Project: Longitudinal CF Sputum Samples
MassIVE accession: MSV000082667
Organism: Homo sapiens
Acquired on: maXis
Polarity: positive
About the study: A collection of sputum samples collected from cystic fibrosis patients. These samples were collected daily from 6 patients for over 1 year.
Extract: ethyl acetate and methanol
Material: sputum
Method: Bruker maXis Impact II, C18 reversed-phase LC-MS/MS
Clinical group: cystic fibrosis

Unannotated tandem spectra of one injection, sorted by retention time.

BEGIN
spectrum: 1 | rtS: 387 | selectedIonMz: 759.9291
| mass/charge | Relative intensity |
| ----- | ----- |
| 184.0734 | 100 |
| 204.0850 | 19 |
| 274.0896 | 33 |
| 275.0970 | 7 |
| 366.1362 | 10 |
| 520.5071 | 12 |
| 521.5190 | 9 |
| 577.5187 | 11 |
| 615.5617 | 12 |
| 657.2396 | 7 |
END

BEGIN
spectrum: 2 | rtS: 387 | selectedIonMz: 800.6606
| mass/charge | Relative intensity |
| ----- | ----- |
| 184.0738 | 100 |
| 185.0770 | 10 |
| 186.0791 | 9 |
| 202.0823 | 15 |
| 204.0878 | 8 |
| 337.2726 | 8 |
| 372.1951 | 10 |
| 437.1872 | 19 |
| 798.6458 | 11 |
| 800.6514 | 49 |
END

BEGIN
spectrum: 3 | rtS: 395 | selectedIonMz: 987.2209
| mass/charge | Relative intensity |
| ----- | ----- |
| 358.1705 | 100 |
| 359.1785 | 28 |
| 471.2639 | 11 |
| 502.2946 | 10 |
| 520.3365 | 24 |
| 542.3224 | 17 |
| 584.3400 | 10 |
| 629.5479 | 9 |
| 834.6460 | 10 |
| 925.5271 | 9 |
END

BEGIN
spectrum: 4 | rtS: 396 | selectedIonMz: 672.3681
| mass/charge | Relative intensity |
| ----- | ----- |
| 138.0531 | 11 |
| 144.0658 | 12 |
| 162.0759 | 70 |
| 184.0710 | 30 |
| 204.0880 | 12 |
| 247.0603 | 19 |
| 264.2670 | 23 |
| 265.2809 | 9 |
| 339.2882 | 100 |
| 340.2903 | 31 |
END

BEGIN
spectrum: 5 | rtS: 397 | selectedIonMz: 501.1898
| mass/charge | Relative intensity |
| ----- | ----- |
| 121.0641 | 51 |
| 135.0784 | 43 |
| 177.0717 | 35 |
| 179.0871 | 64 |
| 205.0646 | 73 |
| 265.1554 | 37 |
| 275.1432 | 100 |
| 276.1469 | 83 |
| 293.1537 | 90 |
| 295.1505 | 58 |
END

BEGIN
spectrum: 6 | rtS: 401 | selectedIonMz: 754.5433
| mass/charge | Relative intensity |
| ----- | ----- |
| 260.1947 | 11 |
| 268.2244 | 8 |
| 282.2774 | 7 |
| 361.2711 | 12 |
| 363.2892 | 8 |
| 382.2687 | 32 |
| 383.2725 | 9 |
| 467.3574 | 11 |
| 495.3538 | 13 |
| 754.5413 | 100 |
END

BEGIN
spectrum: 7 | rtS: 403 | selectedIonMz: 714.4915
| mass/charge | Relative intensity |
| ----- | ----- |
| 127.0469 | 5 |
| 211.2043 | 7 |
| 252.2662 | 7 |
| 282.2787 | 100 |
| 283.2836 | 36 |
| 300.2920 | 8 |
| 339.2896 | 19 |
| 387.2021 | 5 |
| 475.2050 | 5 |
| 577.5114 | 12 |
END

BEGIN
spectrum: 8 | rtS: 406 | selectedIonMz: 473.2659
| mass/charge | Relative intensity |
| ----- | ----- |
| 145.9970 | 5 |
| 157.0830 | 3 |
| 176.9911 | 5 |
| 195.0006 | 7 |
| 313.2695 | 22 |
| 353.2672 | 5 |
| 415.2212 | 17 |
| 433.2305 | 100 |
| 434.2327 | 10 |
| 449.1948 | 3 |
END

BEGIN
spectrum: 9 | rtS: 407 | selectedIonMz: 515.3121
| mass/charge | Relative intensity |
| ----- | ----- |
| 104.1068 | 47 |
| 146.9812 | 3 |
| 240.0970 | 4 |
| 313.2724 | 8 |
| 459.2467 | 100 |
| 460.2510 | 5 |
| 478.3286 | 8 |
| 479.3333 | 4 |
| 485.7775 | 5 |
| 515.3120 | 18 |
END

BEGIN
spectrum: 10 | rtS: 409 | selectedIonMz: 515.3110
| mass/charge | Relative intensity |
| ----- | ----- |
| 99.1197 | 4 |
| 104.1060 | 39 |
| 311.1526 | 4 |
| 339.2869 | 5 |
| 459.2495 | 100 |
| 460.2467 | 10 |
| 475.2202 | 4 |
| 478.3239 | 6 |
| 489.2721 | 4 |
| 515.3051 | 9 |
END

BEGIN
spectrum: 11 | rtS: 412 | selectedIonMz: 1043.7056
| mass/charge | Relative intensity |
| ----- | ----- |
| 184.0727 | 45 |
| 339.2904 | 10 |
| 485.2845 | 9 |
| 507.2632 | 13 |
| 522.3553 | 100 |
| 523.3580 | 34 |
| 556.5702 | 10 |
| 585.2773 | 10 |
| 766.9326 | 10 |
| 1043.7100 | 60 |
END

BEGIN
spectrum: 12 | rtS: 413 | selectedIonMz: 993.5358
| mass/charge | Relative intensity |
| ----- | ----- |
| 339.2893 | 18 |
| 366.1411 | 14 |
| 393.2238 | 33 |
| 440.3104 | 27 |
| 462.2914 | 16 |
| 480.3071 | 100 |
| 481.3120 | 49 |
| 502.2862 | 36 |
| 510.3467 | 22 |
| 518.3239 | 18 |
END

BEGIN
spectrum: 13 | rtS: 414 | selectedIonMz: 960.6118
| mass/charge | Relative intensity |
| ----- | ----- |
| 339.2881 | 32 |
| 340.2919 | 8 |
| 419.2555 | 4 |
| 462.2959 | 19 |
| 463.2998 | 4 |
| 480.3062 | 100 |
| 481.3098 | 30 |
| 482.3133 | 6 |
| 482.3589 | 10 |
| 483.3605 | 3 |
END

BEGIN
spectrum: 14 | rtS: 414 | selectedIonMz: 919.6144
| mass/charge | Relative intensity |
| ----- | ----- |
| 339.2858 | 28 |
| 340.2902 | 14 |
| 397.2711 | 13 |
| 422.3040 | 12 |
| 440.3122 | 79 |
| 441.3155 | 26 |
| 462.2982 | 25 |
| 480.3067 | 100 |
| 481.3097 | 24 |
| 482.3583 | 18 |
END

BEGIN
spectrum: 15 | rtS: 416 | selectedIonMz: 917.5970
| mass/charge | Relative intensity |
| ----- | ----- |
| 104.1069 | 5 |
| 339.2879 | 27 |
| 340.2933 | 9 |
| 438.2968 | 32 |
| 439.2982 | 7 |
| 462.2968 | 17 |
| 480.3073 | 72 |
| 481.3119 | 16 |
| 482.3587 | 100 |
| 483.3621 | 22 |
END

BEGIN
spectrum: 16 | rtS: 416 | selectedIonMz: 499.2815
| mass/charge | Relative intensity |
| ----- | ----- |
| 184.0725 | 45 |
| 194.9996 | 10 |
| 339.2870 | 11 |
| 361.2719 | 11 |
| 441.2342 | 22 |
| 459.2472 | 100 |
| 475.2183 | 11 |
| 476.2284 | 8 |
| 482.3586 | 15 |
| 496.3412 | 10 |
END

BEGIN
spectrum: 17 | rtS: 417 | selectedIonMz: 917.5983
| mass/charge | Relative intensity |
| ----- | ----- |
| 339.2878 | 17 |
| 340.2932 | 5 |
| 438.2976 | 17 |
| 462.3031 | 6 |
| 480.3076 | 38 |
| 480.3405 | 27 |
| 481.3084 | 10 |
| 481.3449 | 6 |
| 482.3586 | 100 |
| 483.3626 | 18 |
END

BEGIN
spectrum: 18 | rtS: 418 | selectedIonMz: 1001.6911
| mass/charge | Relative intensity |
| ----- | ----- |
| 104.1065 | 7 |
| 184.0726 | 5 |
| 480.3439 | 61 |
| 481.3469 | 14 |
| 482.3559 | 23 |
| 522.3539 | 100 |
| 523.3591 | 21 |
| 524.3619 | 3 |
| 544.3315 | 3 |
| 1001.6910 | 37 |
END

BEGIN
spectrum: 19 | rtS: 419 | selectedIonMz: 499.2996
| mass/charge | Relative intensity |
| ----- | ----- |
| 104.1070 | 24 |
| 184.0724 | 31 |
| 339.2841 | 8 |
| 443.2514 | 100 |
| 444.2563 | 6 |
| 459.2511 | 22 |
| 462.3243 | 5 |
| 475.2081 | 5 |
| 496.3450 | 6 |
| 497.2199 | 6 |
END

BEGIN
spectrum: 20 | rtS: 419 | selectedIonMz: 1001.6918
| mass/charge | Relative intensity |
| ----- | ----- |
| 104.1074 | 9 |
| 184.0743 | 6 |
| 480.3442 | 58 |
| 481.3454 | 17 |
| 482.3590 | 14 |
| 502.3318 | 6 |
| 522.3568 | 100 |
| 523.3602 | 32 |
| 544.3372 | 7 |
| 1001.6956 | 20 |
END

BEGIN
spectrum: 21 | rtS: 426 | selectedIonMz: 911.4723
| mass/charge | Relative intensity |
| ----- | ----- |
| 464.3132 | 18 |
| 508.3754 | 58 |
| 509.3837 | 19 |
| 530.3524 | 23 |
| 531.3666 | 13 |
| 631.5504 | 11 |
| 651.5317 | 10 |
| 655.5574 | 13 |
| 846.4891 | 8 |
| 911.4717 | 100 |
END

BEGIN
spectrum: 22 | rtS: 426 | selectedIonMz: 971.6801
| mass/charge | Relative intensity |
| ----- | ----- |
| 104.1066 | 5 |
| 464.3133 | 6 |
| 506.3594 | 12 |
| 507.3253 | 2 |
| 507.3630 | 3 |
| 508.2726 | 4 |
| 508.3735 | 100 |
| 509.3785 | 27 |
| 510.3574 | 11 |
| 511.3574 | 3 |
END

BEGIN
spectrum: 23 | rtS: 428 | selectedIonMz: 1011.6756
| mass/charge | Relative intensity |
| ----- | ----- |
| 105.1179 | 10 |
| 184.0746 | 21 |
| 366.1403 | 13 |
| 506.3573 | 15 |
| 508.3633 | 13 |
| 548.3716 | 100 |
| 549.3717 | 40 |
| 570.3504 | 12 |
| 651.3657 | 10 |
| 699.3964 | 10 |
END

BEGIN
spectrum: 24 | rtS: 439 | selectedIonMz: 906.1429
| mass/charge | Relative intensity |
| ----- | ----- |
| 184.0696 | 23 |
| 341.3038 | 21 |
| 526.3130 | 15 |
| 625.5312 | 14 |
| 627.5344 | 100 |
| 628.5274 | 35 |
| 629.5465 | 27 |
| 630.5490 | 49 |
| 903.6967 | 13 |
| 906.1400 | 49 |
END

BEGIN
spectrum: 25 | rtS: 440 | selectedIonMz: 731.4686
| mass/charge | Relative intensity |
| ----- | ----- |
| 184.0722 | 100 |
| 200.1378 | 11 |
| 268.2260 | 26 |
| 337.2743 | 20 |
| 339.2870 | 43 |
| 340.2927 | 12 |
| 382.2689 | 45 |
| 392.2894 | 10 |
| 467.3555 | 18 |
| 495.3532 | 13 |
END

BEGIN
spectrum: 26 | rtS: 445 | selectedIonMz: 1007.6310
| mass/charge | Relative intensity |
| ----- | ----- |
| 216.0620 | 4 |
| 341.3034 | 28 |
| 342.3051 | 4 |
| 464.3118 | 20 |
| 482.3229 | 100 |
| 483.3261 | 17 |
| 524.3718 | 13 |
| 525.3740 | 8 |
| 526.2971 | 9 |
| 527.3054 | 4 |
END

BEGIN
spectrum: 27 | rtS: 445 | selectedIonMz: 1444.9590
| mass/charge | Relative intensity |
| ----- | ----- |
| 341.3056 | 2 |
| 464.3151 | 2 |
| 482.3226 | 100 |
| 483.3271 | 20 |
| 484.3290 | 3 |
| 963.6379 | 38 |
| 964.6492 | 15 |
| 965.6406 | 4 |
END

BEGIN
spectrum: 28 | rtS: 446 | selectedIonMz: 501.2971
| mass/charge | Relative intensity |
| ----- | ----- |
| 133.0836 | 3 |
| 195.0059 | 4 |
| 250.1144 | 3 |
| 341.3047 | 8 |
| 361.2719 | 10 |
| 363.2856 | 5 |
| 381.3067 | 4 |
| 443.2512 | 21 |
| 461.2616 | 100 |
| 462.2680 | 4 |
END

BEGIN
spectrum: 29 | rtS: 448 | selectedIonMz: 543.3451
| mass/charge | Relative intensity |
| ----- | ----- |
| 104.1065 | 39 |
| 184.0713 | 5 |
| 341.3044 | 8 |
| 353.3022 | 6 |
| 443.2521 | 4 |
| 487.2774 | 100 |
| 488.2824 | 9 |
| 506.3563 | 6 |
| 513.8115 | 4 |
| 543.3445 | 7 |
END

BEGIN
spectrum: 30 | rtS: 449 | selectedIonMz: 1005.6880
| mass/charge | Relative intensity |
| ----- | ----- |
| 184.0699 | 5 |
| 274.0922 | 6 |
| 341.3065 | 6 |
| 524.3691 | 100 |
| 525.3719 | 29 |
| 526.3724 | 5 |
| 546.3586 | 12 |
| 547.3423 | 4 |
| 627.5295 | 5 |
| 682.6333 | 4 |
END

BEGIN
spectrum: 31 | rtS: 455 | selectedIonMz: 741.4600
| mass/charge | Relative intensity |
| ----- | ----- |
| 120.0815 | 58 |
| 135.1169 | 9 |
| 184.0729 | 100 |
| 279.1698 | 42 |
| 320.1075 | 13 |
| 337.2756 | 9 |
| 338.1151 | 10 |
| 603.5285 | 39 |
| 604.5283 | 12 |
| 605.5551 | 11 |
END

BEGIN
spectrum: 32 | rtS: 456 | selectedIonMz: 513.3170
| mass/charge | Relative intensity |
| ----- | ----- |
| 98.9828 | 17 |
| 104.1072 | 26 |
| 125.0007 | 27 |
| 155.0123 | 12 |
| 173.0197 | 5 |
| 184.0742 | 52 |
| 341.3040 | 100 |
| 342.3051 | 20 |
| 510.3929 | 17 |
| 511.3939 | 10 |
END

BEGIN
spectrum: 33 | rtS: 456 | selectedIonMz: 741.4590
| mass/charge | Relative intensity |
| ----- | ----- |
| 120.0804 | 23 |
| 184.0731 | 100 |
| 279.1710 | 22 |
| 303.0816 | 9 |
| 320.1083 | 15 |
| 338.1196 | 8 |
| 601.5206 | 10 |
| 603.5333 | 48 |
| 604.5350 | 15 |
| 605.5526 | 14 |
END

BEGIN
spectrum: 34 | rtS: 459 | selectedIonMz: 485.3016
| mass/charge | Relative intensity |
| ----- | ----- |
| 176.9928 | 17 |
| 294.3144 | 5 |
| 312.3265 | 4 |
| 342.3102 | 6 |
| 365.3041 | 5 |
| 427.2562 | 7 |
| 445.2673 | 100 |
| 446.2741 | 5 |
| 461.2536 | 3 |
| 479.2472 | 7 |
END

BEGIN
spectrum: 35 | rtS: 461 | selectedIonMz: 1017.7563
| mass/charge | Relative intensity |
| ----- | ----- |
| 104.1077 | 21 |
| 184.0724 | 35 |
| 204.0901 | 13 |
| 315.1181 | 10 |
| 508.3732 | 100 |
| 509.3804 | 19 |
| 510.3895 | 100 |
| 511.3856 | 20 |
| 530.3620 | 19 |
| 1015.7600 | 19 |
END

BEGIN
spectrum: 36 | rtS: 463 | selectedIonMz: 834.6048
| mass/charge | Relative intensity |
| ----- | ----- |
| 149.1343 | 4 |
| 184.0729 | 100 |
| 185.0749 | 6 |
| 361.2720 | 18 |
| 474.3676 | 5 |
| 575.5065 | 11 |
| 577.5177 | 13 |
| 652.6044 | 4 |
| 653.5559 | 4 |
| 834.6067 | 6 |
END

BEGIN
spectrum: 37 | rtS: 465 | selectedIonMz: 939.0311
| mass/charge | Relative intensity |
| ----- | ----- |
| 184.0712 | 21 |
| 426.3612 | 30 |
| 492.3377 | 17 |
| 493.3527 | 12 |
| 537.3957 | 10 |
| 551.6392 | 9 |
| 558.3906 | 35 |
| 695.4336 | 8 |
| 697.9803 | 8 |
| 939.0323 | 100 |
END

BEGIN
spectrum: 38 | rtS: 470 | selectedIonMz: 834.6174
| mass/charge | Relative intensity |
| ----- | ----- |
| 184.0732 | 100 |
| 185.0766 | 12 |
| 203.1780 | 6 |
| 361.2694 | 12 |
| 575.5034 | 14 |
| 576.5051 | 5 |
| 577.5180 | 14 |
| 653.5496 | 5 |
| 747.4860 | 9 |
| 834.6079 | 8 |
END

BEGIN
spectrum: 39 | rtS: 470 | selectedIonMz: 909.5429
| mass/charge | Relative intensity |
| ----- | ----- |
| 184.0723 | 32 |
| 283.0198 | 100 |
| 627.5441 | 28 |
| 628.5411 | 23 |
| 629.5486 | 33 |
| 630.5455 | 25 |
| 649.5113 | 12 |
| 650.5211 | 11 |
| 653.5513 | 16 |
| 909.5461 | 46 |
END

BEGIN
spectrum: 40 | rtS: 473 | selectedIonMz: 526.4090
| mass/charge | Relative intensity |
| ----- | ----- |
| 86.0950 | 8 |
| 102.0928 | 15 |
| 123.1172 | 9 |
| 184.0734 | 18 |
| 255.2322 | 56 |
| 256.2335 | 12 |
| 312.2896 | 100 |
| 313.2882 | 15 |
| 341.3047 | 12 |
| 526.4096 | 16 |
END

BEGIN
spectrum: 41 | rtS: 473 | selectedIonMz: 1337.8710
| mass/charge | Relative intensity |
| ----- | ----- |
| 204.0862 | 16 |
| 366.1390 | 100 |
| 367.1463 | 12 |
| 368.1489 | 6 |
| 528.1957 | 11 |
| 648.6407 | 4 |
| 788.6149 | 5 |
| 792.6816 | 4 |
| 794.5977 | 4 |
| 954.7298 | 4 |
END

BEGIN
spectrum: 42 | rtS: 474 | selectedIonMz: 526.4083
| mass/charge | Relative intensity |
| ----- | ----- |
| 81.0689 | 6 |
| 102.0895 | 12 |
| 104.1073 | 7 |
| 123.1154 | 18 |
| 255.2305 | 45 |
| 256.2340 | 10 |
| 312.2883 | 100 |
| 313.2946 | 17 |
| 341.3102 | 6 |
| 526.4045 | 12 |
END

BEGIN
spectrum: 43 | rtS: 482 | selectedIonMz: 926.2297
| mass/charge | Relative intensity |
| ----- | ----- |
| 109.0980 | 4 |
| 215.1440 | 4 |
| 368.1366 | 4 |
| 495.2127 | 4 |
| 726.5543 | 5 |
| 729.8112 | 4 |
| 882.8756 | 8 |
| 922.0077 | 100 |
| 923.0108 | 44 |
| 924.0158 | 20 |
END

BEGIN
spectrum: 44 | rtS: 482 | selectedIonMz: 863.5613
| mass/charge | Relative intensity |
| ----- | ----- |
| 184.0723 | 33 |
| 263.2354 | 6 |
| 341.3034 | 12 |
| 601.5183 | 29 |
| 602.5220 | 21 |
| 603.5343 | 100 |
| 604.5367 | 42 |
| 605.5513 | 30 |
| 606.5541 | 12 |
| 860.6363 | 6 |
END

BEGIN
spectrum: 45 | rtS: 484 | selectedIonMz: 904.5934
| mass/charge | Relative intensity |
| ----- | ----- |
| 184.0729 | 96 |
| 189.0348 | 9 |
| 269.2248 | 11 |
| 341.3214 | 14 |
| 342.3114 | 15 |
| 627.5323 | 100 |
| 628.5360 | 65 |
| 629.5461 | 44 |
| 630.5552 | 12 |
| 902.6904 | 13 |
END

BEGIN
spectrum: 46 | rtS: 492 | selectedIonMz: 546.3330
| mass/charge | Relative intensity |
| ----- | ----- |
| 263.0454 | 15 |
| 319.1083 | 27 |
| 320.1114 | 7 |
| 337.1157 | 5 |
| 375.1683 | 100 |
| 376.1739 | 27 |
| 377.1752 | 5 |
| 393.1784 | 4 |
| 431.2354 | 19 |
| 432.2293 | 4 |
END

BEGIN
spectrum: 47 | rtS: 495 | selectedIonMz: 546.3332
| mass/charge | Relative intensity |
| ----- | ----- |
| 127.0763 | 5 |
| 263.0432 | 9 |
| 319.1045 | 24 |
| 320.1104 | 11 |
| 375.1707 | 100 |
| 376.1813 | 26 |
| 431.2332 | 38 |
| 432.2368 | 8 |
| 487.3019 | 7 |
| 488.3105 | 4 |
END

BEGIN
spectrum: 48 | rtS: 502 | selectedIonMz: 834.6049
| mass/charge | Relative intensity |
| ----- | ----- |
| 146.9842 | 5 |
| 184.0732 | 100 |
| 185.0756 | 10 |
| 361.2753 | 11 |
| 474.3763 | 5 |
| 577.5197 | 7 |
| 651.5372 | 8 |
| 652.5899 | 5 |
| 693.6163 | 6 |
| 834.5925 | 10 |
END

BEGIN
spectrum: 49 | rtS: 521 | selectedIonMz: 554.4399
| mass/charge | Relative intensity |
| ----- | ----- |
| 102.0891 | 15 |
| 115.0403 | 9 |
| 123.1153 | 5 |
| 283.2622 | 38 |
| 284.2629 | 17 |
| 301.3005 | 5 |
| 340.3191 | 100 |
| 341.3208 | 31 |
| 366.3372 | 5 |
| 554.4360 | 19 |
END

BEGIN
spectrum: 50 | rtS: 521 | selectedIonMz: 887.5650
| mass/charge | Relative intensity |
| ----- | ----- |
| 184.0744 | 41 |
| 283.0201 | 18 |
| 341.3067 | 58 |
| 342.3024 | 11 |
| 395.3223 | 9 |
| 627.5311 | 100 |
| 628.5358 | 52 |
| 629.5497 | 86 |
| 630.5563 | 24 |
| 631.5690 | 16 |
END

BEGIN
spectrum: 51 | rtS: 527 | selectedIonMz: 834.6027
| mass/charge | Relative intensity |
| ----- | ----- |
| 146.9832 | 6 |
| 184.0723 | 100 |
| 185.0766 | 10 |
| 361.2726 | 15 |
| 652.6058 | 4 |
| 653.5434 | 9 |
| 775.5199 | 5 |
| 776.5896 | 8 |
| 777.5962 | 4 |
| 834.5999 | 12 |
END

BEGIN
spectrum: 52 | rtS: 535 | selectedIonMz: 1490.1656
| mass/charge | Relative intensity |
| ----- | ----- |
| 184.0731 | 30 |
| 744.5913 | 43 |
| 746.5978 | 30 |
| 758.5678 | 90 |
| 759.5755 | 89 |
| 760.5676 | 34 |
| 784.5833 | 34 |
| 785.5878 | 33 |
| 788.6130 | 100 |
| 789.6226 | 40 |
END

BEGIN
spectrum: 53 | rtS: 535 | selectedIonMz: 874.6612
| mass/charge | Relative intensity |
| ----- | ----- |
| 184.0724 | 100 |
| 185.0745 | 4 |
| 758.5621 | 4 |
| 760.5779 | 2 |
| 815.5811 | 2 |
| 816.5833 | 3 |
| 817.6097 | 3 |
| 818.6044 | 2 |
| 872.6428 | 3 |
| 874.6631 | 5 |
END

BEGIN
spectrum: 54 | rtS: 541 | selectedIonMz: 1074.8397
| mass/charge | Relative intensity |
| ----- | ----- |
| 740.5554 | 93 |
| 741.5672 | 34 |
| 742.5722 | 100 |
| 743.5617 | 24 |
| 744.5809 | 23 |
| 766.5662 | 14 |
| 770.5858 | 14 |
| 780.5483 | 15 |
| 781.5190 | 15 |
| 784.5927 | 12 |
END

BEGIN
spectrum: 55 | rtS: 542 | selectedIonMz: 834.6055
| mass/charge | Relative intensity |
| ----- | ----- |
| 184.0727 | 100 |
| 185.0760 | 7 |
| 361.2733 | 16 |
| 651.5353 | 8 |
| 652.5260 | 5 |
| 652.6061 | 7 |
| 653.5553 | 5 |
| 775.5227 | 7 |
| 776.5923 | 10 |
| 834.5995 | 18 |
END

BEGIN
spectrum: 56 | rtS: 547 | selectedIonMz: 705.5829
| mass/charge | Relative intensity |
| ----- | ----- |
| 135.1169 | 2 |
| 184.0728 | 100 |
| 185.0729 | 5 |
| 186.0772 | 2 |
| 266.2863 | 3 |
| 339.2871 | 33 |
| 340.2910 | 11 |
| 364.2567 | 5 |
| 561.5197 | 2 |
| 563.5364 | 5 |
END

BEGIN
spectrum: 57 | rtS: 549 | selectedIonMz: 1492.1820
| mass/charge | Relative intensity |
| ----- | ----- |
| 184.0764 | 27 |
| 744.5876 | 100 |
| 745.5938 | 56 |
| 746.6003 | 50 |
| 747.5999 | 20 |
| 758.5740 | 23 |
| 759.5729 | 42 |
| 766.5668 | 23 |
| 788.6149 | 51 |
| 789.6191 | 29 |
END

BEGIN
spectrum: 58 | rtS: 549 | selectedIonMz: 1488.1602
| mass/charge | Relative intensity |
| ----- | ----- |
| 184.0715 | 29 |
| 744.5860 | 45 |
| 746.5923 | 23 |
| 758.5704 | 100 |
| 759.5727 | 67 |
| 760.5815 | 33 |
| 784.5880 | 45 |
| 785.5813 | 37 |
| 788.6221 | 51 |
| 789.6172 | 27 |
END

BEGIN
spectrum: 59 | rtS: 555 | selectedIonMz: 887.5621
| mass/charge | Relative intensity |
| ----- | ----- |
| 133.0925 | 7 |
| 184.0721 | 51 |
| 185.0746 | 10 |
| 283.0135 | 14 |
| 341.3032 | 28 |
| 572.2709 | 8 |
| 627.5347 | 100 |
| 628.5387 | 34 |
| 629.5464 | 48 |
| 630.5499 | 16 |
END

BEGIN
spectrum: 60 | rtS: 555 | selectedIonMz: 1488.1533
| mass/charge | Relative intensity |
| ----- | ----- |
| 184.0721 | 28 |
| 744.5872 | 40 |
| 746.5953 | 15 |
| 758.5688 | 100 |
| 759.5729 | 33 |
| 760.5897 | 20 |
| 784.5833 | 39 |
| 785.5848 | 32 |
| 788.6163 | 34 |
| 789.6145 | 21 |
END

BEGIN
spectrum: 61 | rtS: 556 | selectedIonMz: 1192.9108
| mass/charge | Relative intensity |
| ----- | ----- |
| 184.0741 | 41 |
| 720.5851 | 9 |
| 766.5804 | 11 |
| 780.5719 | 12 |
| 781.5519 | 14 |
| 784.5840 | 100 |
| 785.5857 | 40 |
| 786.5930 | 29 |
| 788.6251 | 22 |
| 810.5921 | 12 |
END

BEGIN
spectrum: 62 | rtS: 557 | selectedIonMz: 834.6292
| mass/charge | Relative intensity |
| ----- | ----- |
| 146.9807 | 4 |
| 184.0727 | 100 |
| 203.1783 | 5 |
| 361.2725 | 10 |
| 362.2767 | 5 |
| 651.5449 | 5 |
| 652.5988 | 6 |
| 777.5961 | 7 |
| 778.5914 | 5 |
| 831.7181 | 7 |
END

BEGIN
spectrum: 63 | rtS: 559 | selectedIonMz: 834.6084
| mass/charge | Relative intensity |
| ----- | ----- |
| 146.9811 | 6 |
| 184.0727 | 100 |
| 185.0733 | 9 |
| 361.2737 | 22 |
| 389.3067 | 4 |
| 651.5329 | 6 |
| 652.5392 | 5 |
| 652.5884 | 7 |
| 776.5805 | 11 |
| 778.5917 | 4 |
END

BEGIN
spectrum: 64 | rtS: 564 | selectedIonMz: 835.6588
| mass/charge | Relative intensity |
| ----- | ----- |
| 146.9825 | 6 |
| 184.0722 | 100 |
| 203.1803 | 9 |
| 361.2737 | 18 |
| 362.2715 | 6 |
| 651.5444 | 7 |
| 652.5358 | 9 |
| 652.6105 | 6 |
| 693.6190 | 7 |
| 835.6558 | 12 |
END

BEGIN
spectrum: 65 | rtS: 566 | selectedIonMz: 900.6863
| mass/charge | Relative intensity |
| ----- | ----- |
| 146.9837 | 3 |
| 184.0735 | 100 |
| 184.1278 | 4 |
| 627.5455 | 4 |
| 720.6426 | 4 |
| 837.5706 | 3 |
| 839.5974 | 7 |
| 841.6118 | 13 |
| 842.5994 | 8 |
| 898.6693 | 10 |
END

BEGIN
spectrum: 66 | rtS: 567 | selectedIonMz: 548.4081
| mass/charge | Relative intensity |
| ----- | ----- |
| 137.1371 | 6 |
| 159.1004 | 5 |
| 192.1801 | 5 |
| 376.3962 | 100 |
| 377.4001 | 29 |
| 378.4030 | 6 |
| 394.4038 | 36 |
| 395.4046 | 11 |
| 474.3698 | 6 |
| 530.3860 | 10 |
END

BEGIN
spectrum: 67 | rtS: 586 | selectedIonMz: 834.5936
| mass/charge | Relative intensity |
| ----- | ----- |
| 184.0728 | 64 |
| 236.2368 | 39 |
| 264.2676 | 67 |
| 282.2752 | 11 |
| 361.2726 | 30 |
| 474.4687 | 21 |
| 475.4709 | 10 |
| 492.4752 | 100 |
| 493.4767 | 37 |
| 816.5780 | 20 |
END

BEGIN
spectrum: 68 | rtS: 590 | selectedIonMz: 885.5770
| mass/charge | Relative intensity |
| ----- | ----- |
| 184.0729 | 100 |
| 185.0744 | 11 |
| 283.0147 | 7 |
| 341.3045 | 8 |
| 413.2708 | 11 |
| 417.3622 | 6 |
| 495.3017 | 28 |
| 627.5323 | 29 |
| 881.7131 | 13 |
| 882.7216 | 8 |
END

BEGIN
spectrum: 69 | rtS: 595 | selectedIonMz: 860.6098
| mass/charge | Relative intensity |
| ----- | ----- |
| 184.0729 | 100 |
| 185.0751 | 20 |
| 262.2514 | 62 |
| 263.2520 | 9 |
| 280.2614 | 10 |
| 500.4815 | 13 |
| 518.4957 | 60 |
| 519.4974 | 19 |
| 842.5969 | 8 |
| 843.6011 | 6 |
END

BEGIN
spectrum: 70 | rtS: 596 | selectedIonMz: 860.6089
| mass/charge | Relative intensity |
| ----- | ----- |
| 184.0719 | 60 |
| 185.0753 | 12 |
| 262.2515 | 95 |
| 263.2539 | 16 |
| 280.2632 | 14 |
| 500.4824 | 19 |
| 518.4918 | 100 |
| 519.4917 | 34 |
| 842.5989 | 18 |
| 843.6005 | 7 |
END

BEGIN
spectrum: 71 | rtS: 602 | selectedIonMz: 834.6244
| mass/charge | Relative intensity |
| ----- | ----- |
| 146.9821 | 21 |
| 184.0729 | 100 |
| 236.2343 | 9 |
| 361.2741 | 32 |
| 649.5116 | 15 |
| 650.5151 | 12 |
| 651.5243 | 9 |
| 773.5042 | 10 |
| 776.5918 | 13 |
| 832.5786 | 19 |
END

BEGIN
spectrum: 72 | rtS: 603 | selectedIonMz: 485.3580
| mass/charge | Relative intensity |
| ----- | ----- |
| 135.1156 | 8 |
| 187.0531 | 7 |
| 263.0807 | 28 |
| 319.1442 | 71 |
| 320.1443 | 7 |
| 375.2080 | 100 |
| 376.2076 | 18 |
| 380.3498 | 8 |
| 431.2749 | 16 |
| 485.3599 | 91 |
END

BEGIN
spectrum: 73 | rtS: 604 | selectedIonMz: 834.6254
| mass/charge | Relative intensity |
| ----- | ----- |
| 146.9788 | 13 |
| 184.0730 | 100 |
| 361.2732 | 25 |
| 362.2762 | 8 |
| 649.5139 | 13 |
| 652.6005 | 10 |
| 773.5128 | 13 |
| 774.5112 | 8 |
| 776.5919 | 10 |
| 832.5804 | 20 |
END

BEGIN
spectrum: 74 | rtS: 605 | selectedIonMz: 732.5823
| mass/charge | Relative intensity |
| ----- | ----- |
| 184.0731 | 100 |
| 247.2398 | 8 |
| 307.2935 | 6 |
| 337.2709 | 8 |
| 339.2874 | 58 |
| 340.2938 | 18 |
| 392.2871 | 7 |
| 589.5620 | 9 |
| 590.5497 | 7 |
| 591.5674 | 9 |
END

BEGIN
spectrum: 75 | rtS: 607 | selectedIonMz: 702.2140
| mass/charge | Relative intensity |
| ----- | ----- |
| 184.0728 | 63 |
| 223.0644 | 31 |
| 337.2730 | 95 |
| 339.2875 | 100 |
| 355.0684 | 47 |
| 364.2582 | 45 |
| 371.1002 | 82 |
| 429.0878 | 37 |
| 445.1177 | 25 |
| 563.5362 | 24 |
END

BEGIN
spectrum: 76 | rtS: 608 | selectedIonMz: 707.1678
| mass/charge | Relative intensity |
| ----- | ----- |
| 184.0735 | 100 |
| 185.0793 | 19 |
| 223.0632 | 10 |
| 299.0620 | 11 |
| 340.2891 | 15 |
| 356.0732 | 19 |
| 361.0302 | 11 |
| 373.1031 | 12 |
| 563.5301 | 11 |
| 707.1672 | 35 |
END

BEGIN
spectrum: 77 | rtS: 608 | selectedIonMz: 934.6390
| mass/charge | Relative intensity |
| ----- | ----- |
| 184.0710 | 41 |
| 415.1797 | 42 |
| 471.2409 | 43 |
| 527.3013 | 100 |
| 581.2364 | 56 |
| 637.2962 | 68 |
| 638.2987 | 30 |
| 693.3554 | 72 |
| 731.4133 | 35 |
| 749.4264 | 44 |
END

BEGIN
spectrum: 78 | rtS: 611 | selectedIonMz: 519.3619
| mass/charge | Relative intensity |
| ----- | ----- |
| 120.0790 | 26 |
| 174.0879 | 12 |
| 184.0749 | 15 |
| 268.3024 | 17 |
| 313.2856 | 7 |
| 326.2869 | 100 |
| 327.2936 | 13 |
| 328.2888 | 9 |
| 416.3554 | 12 |
| 519.3596 | 21 |
END

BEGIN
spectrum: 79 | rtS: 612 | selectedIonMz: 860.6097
| mass/charge | Relative intensity |
| ----- | ----- |
| 184.0738 | 100 |
| 185.0751 | 15 |
| 264.2682 | 10 |
| 387.2865 | 7 |
| 518.4900 | 18 |
| 519.4929 | 15 |
| 677.5305 | 5 |
| 856.7108 | 9 |
| 857.7222 | 6 |
| 860.6207 | 8 |
END

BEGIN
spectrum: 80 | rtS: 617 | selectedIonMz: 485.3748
| mass/charge | Relative intensity |
| ----- | ----- |
| 116.0562 | 10 |
| 172.0782 | 19 |
| 268.2961 | 26 |
| 292.2952 | 9 |
| 309.2672 | 7 |
| 326.2868 | 100 |
| 327.2895 | 45 |
| 336.3655 | 13 |
| 382.3621 | 17 |
| 485.3750 | 21 |
END

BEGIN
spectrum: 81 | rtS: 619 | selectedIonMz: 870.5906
| mass/charge | Relative intensity |
| ----- | ----- |
| 146.9813 | 7 |
| 184.0737 | 100 |
| 328.2937 | 5 |
| 502.2985 | 5 |
| 691.5983 | 6 |
| 811.5573 | 12 |
| 813.5773 | 11 |
| 815.5995 | 8 |
| 848.6461 | 5 |
| 870.5894 | 51 |
END

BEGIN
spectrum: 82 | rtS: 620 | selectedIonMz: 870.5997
| mass/charge | Relative intensity |
| ----- | ----- |
| 184.0732 | 100 |
| 185.0749 | 15 |
| 689.5978 | 10 |
| 691.6005 | 8 |
| 811.5629 | 19 |
| 812.5775 | 8 |
| 813.5774 | 13 |
| 815.5968 | 16 |
| 867.6603 | 7 |
| 870.5937 | 72 |
END

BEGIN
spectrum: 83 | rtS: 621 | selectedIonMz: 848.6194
| mass/charge | Relative intensity |
| ----- | ----- |
| 184.0727 | 100 |
| 185.0753 | 4 |
| 250.2524 | 14 |
| 264.2668 | 5 |
| 488.4809 | 3 |
| 489.4854 | 2 |
| 506.4923 | 22 |
| 507.4926 | 7 |
| 789.5784 | 2 |
| 830.5914 | 4 |
END

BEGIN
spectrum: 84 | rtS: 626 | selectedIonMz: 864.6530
| mass/charge | Relative intensity |
| ----- | ----- |
| 83.0878 | 7 |
| 184.0724 | 100 |
| 185.0773 | 8 |
| 355.1679 | 5 |
| 518.4927 | 5 |
| 520.5161 | 8 |
| 603.5376 | 8 |
| 677.5349 | 5 |
| 801.5452 | 8 |
| 864.6550 | 15 |
END

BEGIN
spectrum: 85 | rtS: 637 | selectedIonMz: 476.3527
| mass/charge | Relative intensity |
| ----- | ----- |
| 109.1013 | 10 |
| 192.0473 | 42 |
| 251.0466 | 23 |
| 252.0473 | 10 |
| 307.1087 | 45 |
| 308.1084 | 14 |
| 363.1686 | 20 |
| 458.3474 | 100 |
| 459.3444 | 20 |
| 476.3537 | 24 |
END

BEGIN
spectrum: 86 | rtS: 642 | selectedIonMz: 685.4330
| mass/charge | Relative intensity |
| ----- | ----- |
| 120.9620 | 10 |
| 197.0861 | 9 |
| 209.0793 | 15 |
| 225.0405 | 11 |
| 250.2527 | 87 |
| 255.1192 | 10 |
| 268.2620 | 18 |
| 311.2701 | 9 |
| 506.5097 | 16 |
| 685.4308 | 100 |
END

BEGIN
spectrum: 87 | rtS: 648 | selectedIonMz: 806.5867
| mass/charge | Relative intensity |
| ----- | ----- |
| 146.9797 | 10 |
| 184.0724 | 100 |
| 185.0760 | 8 |
| 264.2681 | 21 |
| 361.2751 | 7 |
| 389.3072 | 4 |
| 630.6232 | 4 |
| 747.4890 | 7 |
| 803.5693 | 4 |
| 804.5842 | 4 |
END

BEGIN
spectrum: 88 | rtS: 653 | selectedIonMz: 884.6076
| mass/charge | Relative intensity |
| ----- | ----- |
| 184.0733 | 45 |
| 185.0756 | 5 |
| 283.0165 | 4 |
| 538.5206 | 5 |
| 539.5251 | 4 |
| 556.5242 | 5 |
| 558.5389 | 5 |
| 880.7077 | 6 |
| 882.7358 | 8 |
| 884.6060 | 100 |
END

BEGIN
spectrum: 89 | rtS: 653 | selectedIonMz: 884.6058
| mass/charge | Relative intensity |
| ----- | ----- |
| 179.1073 | 4 |
| 184.0754 | 32 |
| 520.4911 | 4 |
| 557.5377 | 5 |
| 817.5953 | 4 |
| 818.6011 | 4 |
| 880.7363 | 5 |
| 881.6964 | 5 |
| 881.7313 | 5 |
| 884.6029 | 100 |
END

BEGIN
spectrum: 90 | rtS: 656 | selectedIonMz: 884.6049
| mass/charge | Relative intensity |
| ----- | ----- |
| 124.9996 | 1 |
| 184.0739 | 15 |
| 283.0190 | 2 |
| 441.1961 | 2 |
| 538.5139 | 2 |
| 556.5211 | 3 |
| 557.5359 | 3 |
| 627.5239 | 1 |
| 881.7156 | 3 |
| 884.6052 | 100 |
END

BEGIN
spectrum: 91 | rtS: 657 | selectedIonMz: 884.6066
| mass/charge | Relative intensity |
| ----- | ----- |
| 86.0974 | 1 |
| 184.0721 | 10 |
| 185.0819 | 1 |
| 283.0148 | 1 |
| 556.5190 | 1 |
| 557.5383 | 1 |
| 816.5939 | 1 |
| 880.7162 | 1 |
| 882.7401 | 1 |
| 884.6067 | 100 |
END

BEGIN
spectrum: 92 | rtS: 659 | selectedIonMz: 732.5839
| mass/charge | Relative intensity |
| ----- | ----- |
| 109.0983 | 5 |
| 184.0729 | 100 |
| 185.0756 | 7 |
| 337.2704 | 11 |
| 338.2778 | 15 |
| 339.2853 | 44 |
| 340.2928 | 12 |
| 392.2856 | 6 |
| 589.5475 | 9 |
| 591.5673 | 10 |
END

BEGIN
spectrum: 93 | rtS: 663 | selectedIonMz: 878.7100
| mass/charge | Relative intensity |
| ----- | ----- |
| 167.0695 | 5 |
| 184.0729 | 100 |
| 185.0763 | 6 |
| 187.0357 | 11 |
| 431.3508 | 81 |
| 432.3545 | 19 |
| 453.3320 | 68 |
| 454.3381 | 3 |
| 875.6754 | 3 |
| 876.6799 | 11 |
END

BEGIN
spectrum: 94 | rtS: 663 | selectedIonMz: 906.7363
| mass/charge | Relative intensity |
| ----- | ----- |
| 184.0731 | 100 |
| 185.0768 | 8 |
| 431.3505 | 25 |
| 432.3518 | 13 |
| 433.3553 | 3 |
| 479.2523 | 4 |
| 520.5054 | 8 |
| 903.6930 | 3 |
| 904.7047 | 9 |
| 906.7258 | 9 |
END

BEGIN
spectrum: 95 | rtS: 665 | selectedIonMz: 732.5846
| mass/charge | Relative intensity |
| ----- | ----- |
| 109.1024 | 7 |
| 123.0590 | 6 |
| 184.0729 | 100 |
| 308.2991 | 5 |
| 337.2729 | 11 |
| 339.2885 | 47 |
| 340.2873 | 14 |
| 341.2920 | 7 |
| 589.5433 | 13 |
| 591.5753 | 5 |
END

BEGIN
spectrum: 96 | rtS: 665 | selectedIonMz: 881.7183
| mass/charge | Relative intensity |
| ----- | ----- |
| 184.0717 | 100 |
| 185.0773 | 9 |
| 187.0379 | 6 |
| 453.3315 | 30 |
| 454.3358 | 11 |
| 536.5036 | 2 |
| 877.6902 | 2 |
| 878.6909 | 9 |
| 879.7006 | 10 |
| 881.7123 | 5 |
END

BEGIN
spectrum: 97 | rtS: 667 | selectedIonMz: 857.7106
| mass/charge | Relative intensity |
| ----- | ----- |
| 184.0723 | 100 |
| 185.0760 | 8 |
| 186.0795 | 3 |
| 264.2666 | 35 |
| 282.2802 | 4 |
| 502.4954 | 5 |
| 520.5074 | 37 |
| 844.6149 | 8 |
| 854.6990 | 12 |
| 855.7056 | 9 |
END

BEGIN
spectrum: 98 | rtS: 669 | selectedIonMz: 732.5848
| mass/charge | Relative intensity |
| ----- | ----- |
| 184.0732 | 100 |
| 185.0823 | 9 |
| 337.2738 | 9 |
| 339.2876 | 38 |
| 340.2957 | 6 |
| 341.2896 | 8 |
| 392.2890 | 10 |
| 590.5497 | 6 |
| 591.5612 | 9 |
| 592.6276 | 6 |
END

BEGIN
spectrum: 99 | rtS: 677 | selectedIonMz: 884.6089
| mass/charge | Relative intensity |
| ----- | ----- |
| 184.0734 | 7 |
| 185.0795 | 1 |
| 186.0856 | 1 |
| 546.5187 | 1 |
| 881.7300 | 1 |
| 884.6085 | 100 |
END

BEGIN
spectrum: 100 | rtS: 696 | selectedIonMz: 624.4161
| mass/charge | Relative intensity |
| ----- | ----- |
| 311.1525 | 17 |
| 383.1538 | 19 |
| 439.2000 | 40 |
| 440.2115 | 23 |
| 495.2639 | 100 |
| 496.2710 | 43 |
| 551.3314 | 68 |
| 552.3302 | 32 |
| 607.3878 | 24 |
| 608.4032 | 19 |
END

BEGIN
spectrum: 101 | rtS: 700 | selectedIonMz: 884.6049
| mass/charge | Relative intensity |
| ----- | ----- |
| 99.0408 | 1 |
| 184.0719 | 12 |
| 185.0721 | 2 |
| 283.0182 | 2 |
| 311.2932 | 1 |
| 722.5430 | 1 |
| 827.5481 | 1 |
| 881.7068 | 1 |
| 882.7338 | 2 |
| 884.6026 | 100 |
END

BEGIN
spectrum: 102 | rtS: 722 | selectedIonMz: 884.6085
| mass/charge | Relative intensity |
| ----- | ----- |
| 137.0582 | 4 |
| 184.0737 | 19 |
| 242.0580 | 4 |
| 324.2042 | 4 |
| 411.2010 | 4 |
| 464.2347 | 4 |
| 701.5323 | 3 |
| 820.6146 | 5 |
| 880.7005 | 6 |
| 884.6106 | 100 |
END

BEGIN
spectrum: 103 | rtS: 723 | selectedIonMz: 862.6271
| mass/charge | Relative intensity |
| ----- | ----- |
| 184.0755 | 60 |
| 264.2685 | 75 |
| 302.3082 | 20 |
| 520.5103 | 100 |
| 522.5231 | 71 |
| 523.5294 | 41 |
| 540.5303 | 69 |
| 541.5355 | 34 |
| 794.6142 | 27 |
| 844.6221 | 26 |
END

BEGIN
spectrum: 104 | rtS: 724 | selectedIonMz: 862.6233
| mass/charge | Relative intensity |
| ----- | ----- |
| 184.0743 | 33 |
| 264.2688 | 96 |
| 282.2807 | 25 |
| 520.5113 | 100 |
| 521.5077 | 23 |
| 522.5213 | 65 |
| 540.5357 | 75 |
| 541.5393 | 40 |
| 794.6013 | 21 |
| 859.6014 | 23 |
END

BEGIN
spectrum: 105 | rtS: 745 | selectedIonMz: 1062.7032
| mass/charge | Relative intensity |
| ----- | ----- |
| 254.1075 | 13 |
| 742.5669 | 31 |
| 768.5952 | 21 |
| 794.6005 | 24 |
| 795.6193 | 17 |
| 796.6164 | 12 |
| 816.5731 | 20 |
| 994.7126 | 100 |
| 995.7169 | 45 |
| 996.7135 | 25 |
END

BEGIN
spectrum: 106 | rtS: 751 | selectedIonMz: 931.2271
| mass/charge | Relative intensity |
| ----- | ----- |
| 297.0808 | 16 |
| 300.0627 | 17 |
| 355.0656 | 15 |
| 356.0724 | 25 |
| 371.0977 | 16 |
| 373.0912 | 15 |
| 430.0787 | 19 |
| 928.7100 | 20 |
| 929.2329 | 86 |
| 931.2248 | 100 |
END

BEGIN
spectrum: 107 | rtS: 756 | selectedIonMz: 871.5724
| mass/charge | Relative intensity |
| ----- | ----- |
| 146.9849 | 22 |
| 184.0723 | 59 |
| 263.1233 | 11 |
| 592.2634 | 18 |
| 593.2724 | 36 |
| 689.5787 | 20 |
| 811.5587 | 19 |
| 812.5730 | 22 |
| 815.5881 | 43 |
| 871.5735 | 100 |
END

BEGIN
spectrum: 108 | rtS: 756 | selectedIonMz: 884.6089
| mass/charge | Relative intensity |
| ----- | ----- |
| 123.0433 | 13 |
| 141.0971 | 8 |
| 184.0722 | 79 |
| 185.0852 | 10 |
| 264.2665 | 8 |
| 475.2444 | 9 |
| 543.3282 | 9 |
| 881.7267 | 9 |
| 882.7428 | 10 |
| 884.5997 | 100 |
END

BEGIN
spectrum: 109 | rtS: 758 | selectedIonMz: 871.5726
| mass/charge | Relative intensity |
| ----- | ----- |
| 184.0726 | 52 |
| 533.2443 | 12 |
| 593.2675 | 32 |
| 810.6132 | 12 |
| 811.5681 | 18 |
| 812.5643 | 12 |
| 813.5839 | 20 |
| 815.5930 | 58 |
| 816.5759 | 12 |
| 871.5735 | 100 |
END

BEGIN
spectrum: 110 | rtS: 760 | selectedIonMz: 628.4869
| mass/charge | Relative intensity |
| ----- | ----- |
| 137.0649 | 7 |
| 181.0844 | 11 |
| 195.1003 | 6 |
| 281.1078 | 8 |
| 311.1376 | 7 |
| 327.1769 | 6 |
| 487.4206 | 6 |
| 560.4980 | 100 |
| 561.5068 | 48 |
| 562.5036 | 9 |
END

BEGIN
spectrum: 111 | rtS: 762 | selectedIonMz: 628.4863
| mass/charge | Relative intensity |
| ----- | ----- |
| 121.1015 | 6 |
| 193.1212 | 7 |
| 255.1133 | 11 |
| 267.1186 | 8 |
| 268.1218 | 8 |
| 269.0975 | 7 |
| 315.1785 | 7 |
| 560.4999 | 100 |
| 561.4981 | 52 |
| 562.5090 | 11 |
END

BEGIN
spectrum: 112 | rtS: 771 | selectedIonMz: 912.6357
| mass/charge | Relative intensity |
| ----- | ----- |
| 137.0589 | 9 |
| 184.0689 | 10 |
| 283.0225 | 27 |
| 742.5746 | 21 |
| 848.6456 | 7 |
| 881.0883 | 8 |
| 908.6799 | 7 |
| 909.5508 | 8 |
| 910.5475 | 10 |
| 912.6407 | 100 |
END

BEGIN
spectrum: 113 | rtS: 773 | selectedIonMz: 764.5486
| mass/charge | Relative intensity |
| ----- | ----- |
| 120.9682 | 8 |
| 146.9808 | 17 |
| 164.0060 | 11 |
| 184.0731 | 100 |
| 563.5361 | 20 |
| 605.5508 | 6 |
| 627.5311 | 11 |
| 705.4883 | 9 |
| 709.5162 | 37 |
| 725.5080 | 11 |
END

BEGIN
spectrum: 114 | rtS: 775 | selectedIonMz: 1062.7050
| mass/charge | Relative intensity |
| ----- | ----- |
| 742.5707 | 19 |
| 743.5753 | 28 |
| 768.6042 | 17 |
| 769.6006 | 15 |
| 816.5635 | 16 |
| 820.6255 | 16 |
| 994.7189 | 100 |
| 995.7211 | 52 |
| 996.7332 | 27 |
| 1016.6971 | 19 |
END

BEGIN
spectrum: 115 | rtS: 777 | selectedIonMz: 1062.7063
| mass/charge | Relative intensity |
| ----- | ----- |
| 630.6160 | 10 |
| 742.5657 | 10 |
| 768.5878 | 10 |
| 790.5725 | 11 |
| 791.5753 | 11 |
| 794.6089 | 13 |
| 994.7180 | 100 |
| 995.7219 | 89 |
| 996.7335 | 28 |
| 1016.6935 | 10 |
END

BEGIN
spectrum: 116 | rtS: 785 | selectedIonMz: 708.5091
| mass/charge | Relative intensity |
| ----- | ----- |
| 184.0740 | 22 |
| 495.2665 | 64 |
| 496.2701 | 15 |
| 551.3246 | 68 |
| 552.3328 | 42 |
| 607.3906 | 100 |
| 608.4017 | 42 |
| 609.3828 | 14 |
| 663.4512 | 67 |
| 664.4574 | 32 |
END

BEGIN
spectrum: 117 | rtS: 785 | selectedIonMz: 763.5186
| mass/charge | Relative intensity |
| ----- | ----- |
| 86.0968 | 4 |
| 101.0713 | 17 |
| 146.9798 | 7 |
| 184.0728 | 100 |
| 185.0731 | 6 |
| 563.5273 | 5 |
| 705.4798 | 9 |
| 706.4803 | 4 |
| 709.5098 | 13 |
| 761.5179 | 5 |
END

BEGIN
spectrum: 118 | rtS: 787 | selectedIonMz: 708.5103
| mass/charge | Relative intensity |
| ----- | ----- |
| 184.0754 | 12 |
| 495.2623 | 36 |
| 551.3253 | 100 |
| 552.3303 | 18 |
| 607.3905 | 76 |
| 608.3914 | 26 |
| 609.3953 | 9 |
| 663.4509 | 65 |
| 664.4626 | 25 |
| 665.4589 | 11 |
END
